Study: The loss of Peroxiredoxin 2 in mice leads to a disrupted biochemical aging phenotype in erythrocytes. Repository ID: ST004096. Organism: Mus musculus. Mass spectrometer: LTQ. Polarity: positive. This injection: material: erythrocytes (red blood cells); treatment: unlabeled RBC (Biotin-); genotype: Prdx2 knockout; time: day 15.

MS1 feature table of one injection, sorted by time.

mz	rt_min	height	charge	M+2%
410.1	3.36	2.3e4	-	-
288.1	3.36	9.4e3	-	-
411.3	3.37	5.1e4	-	-
312.3	3.37	8.2e3	-	-
259.2	3.39	9.7e3	-	-
278.2	3.39	2.2e4	-	-
119.1	3.39	1.5e4	-	-
211.0	3.40	2.3e4	-	-
174.1	3.41	3.8e4	-	-
341.1	3.41	1.0e4	-	-
267.1	3.41	9.7e3	-	-
322.3	3.41	8.3e3	-	-
149.1	3.41	5.4e4	-	-
608.1	3.41	2.4e4	1	13
249.1	3.41	9.4e3	-	-
192.1	3.42	6.4e4	-	-
279.1	3.42	5.3e4	-	-
197.0	3.42	4.9e4	-	-
608.3	3.42	4.4e4	1	-
193.2	3.42	1.9e4	-	-
295.1	3.42	1.4e4	-	-
286.1	3.42	1.3e4	-	-
284.1	3.42	1.0e4	-	-
810.7	3.42	9.7e3	-	-
402.4	3.42	9.0e3	-	-
143.2	3.43	2.5e4	-	-
369.3	3.43	9.3e3	-	-
622.3	3.44	3.6e4	1	-
146.1	3.44	2.9e4	-	-
378.1	3.44	1.1e4	-	-
336.4	3.44	9.8e3	-	-
384.3	3.44	7.9e3	-	-
320.1	3.44	9.0e3	-	-
177.0	3.46	2.5e4	-	-
116.2	3.46	1.3e4	-	-
408.5	3.46	1.1e4	-	-
176.1	3.47	3.1e4	-	-
148.3	3.47	2.4e4	-	-
454.3	3.47	1.1e4	-	-
128.2	3.48	1.6e4	-	-
337.4	3.48	9.4e3	-	-
409.4	3.49	1.3e4	-	-
238.2	3.49	8.4e3	-	-
475.4	3.49	9.7e3	-	-
175.0	3.50	3.9e4	-	-
464.1	3.50	3.6e4	1	17
159.1	3.50	2.5e4	-	-
329.9	3.50	2.3e4	-	-
335.1	3.50	2.0e4	-	-
463.4	3.50	1.3e4	-	-
453.5	3.50	1.2e4	-	-
652.3	3.51	3.2e4	1	-
158.2	3.51	2.0e4	-	-
370.2	3.51	1.2e4	-	-
441.2	3.51	1.2e4	1	-
335.9	3.51	8.9e3	-	-
805.6	3.51	7.9e3	-	-
666.3	3.52	2.1e4	1	13
342.1	3.52	2.0e4	-	-
141.2	3.52	2.0e4	-	-
178.1	3.52	2.3e4	-	-
190.1	3.52	1.8e4	-	-
390.3	3.52	8.9e3	-	-
389.2	3.53	1.3e4	-	-
297.1	3.54	2.0e4	-	-
265.1	3.54	1.5e4	-	-
292.2	3.54	1.4e4	-	-
613.1	3.54	1.4e4	-	-
336.5	3.54	1.2e4	-	-
290.1	3.54	1.2e4	-	-
330.9	3.54	1.2e4	-	-
266.1	3.54	1.0e4	-	-
447.9	3.54	6.0e4	-	-
448.9	3.54	3.5e4	-	-
241.0	3.54	3.2e4	-	-
220.1	3.54	3.2e4	-	-
291.1	3.54	1.6e4	-	-
456.1	3.54	1.1e4	-	-
521.2	3.54	9.9e3	-	-
698.5	3.54	8.6e3	-	-
344.1	3.54	8.5e3	-	-
405.2	3.54	8.5e3	-	-
432.3	3.54	7.8e3	-	-
383.9	3.55	7.0e4	1	-
377.0	3.55	6.9e4	-	-
425.2	3.55	6.8e4	-	-
595.8	3.55	5.7e4	-	-
596.8	3.55	5.5e4	-	-
361.8	3.55	4.7e4	1	-
426.2	3.55	4.6e4	-	-
610.8	3.55	3.1e4	1	-
254.0	3.55	1.8e4	-	-
451.7	3.55	1.7e4	-	-
431.5	3.55	1.6e4	-	-
420.2	3.55	1.5e4	-	-
337.0	3.55	1.5e4	-	-
591.3	3.55	1.5e4	-	-
331.9	3.55	1.4e4	-	-
592.1	3.55	1.2e4	-	-
469.7	3.55	1.1e4	-	-
381.2	3.55	1.0e4	-	-
338.1	3.55	1.0e4	-	-
607.8	3.55	8.8e3	-	-
319.1	3.55	8.3e3	-	-
685.4	3.55	7.6e3	-	-
240.1	3.56	6.9e4	-	-
378.6	3.56	6.8e4	-	-
219.1	3.56	6.3e4	-	-
415.1	3.56	6.2e4	-	-
580.0	3.56	5.9e4	1	-
449.9	3.56	4.2e4	-	-
316.0	3.56	3.5e4	-	-
233.0	3.56	3.3e4	-	-
313.0	3.56	2.9e4	-	-
450.6	3.56	1.5e4	-	-
400.2	3.56	1.5e4	-	-
392.1	3.56	9.3e3	-	-
458.3	3.56	8.7e3	-	-
374.3	3.56	7.6e3	-	-
427.2	3.56	6.3e4	1	29
418.3	3.56	4.4e4	-	-
314.1	3.56	4.4e4	-	-
594.8	3.56	4.2e4	-	-
414.4	3.56	4.0e4	-	-
376.2	3.56	3.8e4	-	-
594.0	3.56	3.5e4	-	-
416.2	3.56	3.2e4	-	-
430.6	3.56	2.6e4	-	-
382.2	3.56	2.4e4	-	-
422.2	3.56	1.8e4	-	-
413.2	3.56	1.7e4	-	-
270.2	3.56	1.5e4	-	-
453.3	3.56	1.3e4	-	-
602.0	3.56	1.3e4	-	-
564.9	3.56	1.1e4	-	-
578.1	3.57	3.4e4	-	-
443.5	3.57	3.2e4	-	-
597.8	3.57	2.8e4	-	-
592.9	3.57	2.6e4	-	-
610.0	3.57	2.5e4	-	-
399.2	3.57	2.2e4	-	-
307.1	3.57	1.7e4	-	-
598.5	3.57	1.6e4	1	-
309.9	3.57	1.6e4	-	-
250.1	3.57	1.5e4	-	-
563.7	3.57	1.4e4	-	-
517.1	3.57	1.3e4	-	-
330.2	3.57	1.2e4	-	-
616.9	3.57	9.8e3	-	-
618.1	3.57	7.8e3	1	-
134.2	3.58	6.3e4	-	-
298.0	3.58	2.4e4	-	-
335.0	3.58	1.9e4	-	-
311.0	3.58	1.9e4	-	-
293.1	3.58	1.8e4	-	-
296.2	3.58	1.8e4	-	-
811.9	3.58	1.7e4	-	-
285.1	3.58	1.6e4	-	-
281.2	3.58	1.6e4	-	-
398.3	3.58	1.5e4	-	-
264.0	3.58	1.3e4	-	-
328.8	3.58	1.2e4	-	-
321.2	3.58	7.8e3	-	-
164.1	3.58	4.3e4	-	-
357.1	3.58	2.9e4	-	-
696.4	3.58	2.8e4	1	-
289.1	3.58	2.4e4	-	-
311.9	3.58	1.7e4	-	-
119.1	3.58	1.4e4	-	-
341.3	3.58	1.3e4	-	-
332.2	3.58	1.0e4	-	-
365.0	3.58	1.0e4	-	-
710.4	3.58	9.3e3	1	-
393.1	3.58	7.4e3	-	-
364.1	3.59	2.3e4	-	-
710.2	3.59	1.4e4	1	22
412.7	3.59	1.4e4	-	-
390.1	3.59	8.0e3	-	-
186.1	3.60	6.0e4	-	-
107.2	3.60	1.3e4	-	-
441.2	3.60	1.2e4	-	-
288.1	3.60	1.3e4	-	-
409.1	3.60	1.1e4	-	-
327.2	3.61	3.2e4	-	-
262.1	3.61	1.4e4	-	-
305.2	3.61	1.4e4	-	-
810.5	3.61	1.1e4	-	-
411.6	3.62	5.1e4	-	-
343.0	3.62	1.6e4	-	-
306.1	3.62	7.8e3	-	-
343.3	3.63	9.9e3	-	-
190.0	3.64	5.5e4	-	-
409.7	3.64	1.0e4	-	-
379.2	3.65	4.1e4	1	-
370.4	3.65	9.0e3	-	-
410.5	3.65	3.0e4	-	-
740.4	3.65	9.7e3	-	-
328.1	3.65	8.8e3	-	-
195.1	3.66	7.0e4	-	-
386.3	3.66	2.6e4	1	-
